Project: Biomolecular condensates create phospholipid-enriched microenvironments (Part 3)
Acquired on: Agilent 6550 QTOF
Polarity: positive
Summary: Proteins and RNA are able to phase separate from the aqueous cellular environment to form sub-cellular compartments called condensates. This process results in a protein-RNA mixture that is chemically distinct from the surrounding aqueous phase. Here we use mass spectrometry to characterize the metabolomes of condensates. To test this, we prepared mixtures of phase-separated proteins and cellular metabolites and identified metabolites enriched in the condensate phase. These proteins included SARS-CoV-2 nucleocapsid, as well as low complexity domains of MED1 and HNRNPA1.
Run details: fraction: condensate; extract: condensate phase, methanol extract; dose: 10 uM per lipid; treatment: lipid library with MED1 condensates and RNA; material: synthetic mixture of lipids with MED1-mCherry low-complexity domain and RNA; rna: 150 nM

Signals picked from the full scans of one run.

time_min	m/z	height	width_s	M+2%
8.31	236.166	2.7e4	75	-
8.33	425.289	2.4e4	44	-
8.33	319.137	2.3e4	10	-
8.34	238.116	2.7e4	77	-
8.34	213.150	1.3e4	21	-
8.34	343.112	1.2e4	11	-
8.34	60.053	1.2e4	18	-
8.34	313.274	1.1e4	19	-
8.36	679.512	2.6e4	10	-
8.36	353.233	2.0e4	55	-
8.36	279.160	1.9e4	45	-
8.36	153.064	1.6e4	20	-
8.36	154.086	1.5e4	29	-
8.36	111.091	1.3e4	23	-
8.36	209.188	1.1e4	19	-
8.38	122.081	2.3e4	41	-
8.38	177.087	2.3e4	42	-
8.38	222.149	1.9e4	36	-
8.38	868.610	1.5e4	9	-
8.38	309.176	1.3e4	19	-
8.38	196.134	1.1e4	17	-
8.39	335.233	1.4e4	24	-
8.39	313.237	1.2e4	18	-
8.39	333.182	1.2e4	7	-
8.41	376.210	2.9e4	22	-
8.41	213.185	2.0e4	61	-
8.41	249.185	1.3e4	22	-
8.43	168.102	1.8e4	36	-
8.43	350.059	8.8e3	5	-
8.44	756.549	3.0e4	11	-
8.44	214.033	1.6e4	6	-
8.44	890.524	1.0e4	6	-
8.44	176.103	8.7e3	6	-
8.46	755.533	2.3e4	13	-
8.46	192.051	2.3e4	11	-
8.46	185.154	1.1e4	16	-
8.46	271.227	1.1e4	17	-
8.46	354.285	1.0e4	15	-
8.46	327.247	1.0e4	8	-
8.46	146.045	1.0e4	5	-
8.49	357.239	1.3e4	12	-
8.51	412.282	1.9e4	18	-
8.53	208.121	2.5e4	10	-
8.53	227.200	2.0e4	57	-
8.53	326.203	1.6e4	41	-
8.53	369.255	1.4e4	17	-
8.53	299.223	1.1e4	13	-
8.53	257.211	9.7e3	15	-
8.53	267.159	9.3e3	8	-
8.54	249.109	1.5e4	19	-
8.54	371.315	1.3e4	11	-
8.56	306.130	2.3e4	18	-
8.56	165.055	1.8e4	37	-
8.56	854.519	1.2e4	7	-
8.56	149.060	1.2e4	17	-
8.58	209.118	2.9e4	74	-
8.58	237.222	2.5e4	73	-
8.58	209.157	2.3e4	64	-
8.58	354.230	2.1e4	51	-
8.58	224.128	2.0e4	41	-
8.58	222.119	1.9e4	49	-
8.58	255.232	1.8e4	47	-
8.58	102.091	1.6e4	22	-
8.58	391.285	1.4e4	28	-
8.58	220.170	1.3e4	23	-
8.58	285.242	1.2e4	19	-
8.58	473.265	1.1e4	15	-
8.58	299.258	1.1e4	15	-
8.58	115.123	1.1e4	15	-
8.58	161.096	1.1e4	16	-
8.58	674.463	1.1e4	14	-
8.58	200.129	1.0e4	14	-
8.58	276.187	9.5e3	12	-
8.58	311.257	9.5e3	15	-
8.59	219.138	2.5e4	51	-
8.59	307.116	1.9e4	22	-
8.59	173.056	1.7e4	11	-
8.59	312.212	1.7e4	27	-
8.59	342.228	1.3e4	26	-
8.59	118.050	1.3e4	14	-
8.59	255.193	1.3e4	19	-
8.59	239.152	1.3e4	16	-
8.59	148.061	1.2e4	4	-
8.59	249.221	1.2e4	19	-
8.59	195.132	1.1e4	5	-
8.59	411.285	1.1e4	5	-
8.59	285.208	1.0e4	15	-
8.59	271.190	1.0e4	15	-
8.59	124.085	1.0e4	13	-
8.59	207.066	1.0e4	14	-
8.59	267.195	9.9e3	14	-
8.61	321.315	2.0e4	47	-
8.61	143.118	1.5e4	17	-
8.61	226.190	1.3e4	17	-
8.61	236.130	1.2e4	18	-
8.62	410.254	1.9e4	4	-
8.64	742.394	2.0e4	4	-
8.66	636.461	2.6e4	7	-
8.66	358.209	2.4e4	5	-
8.68	264.083	1.9e4	7	-
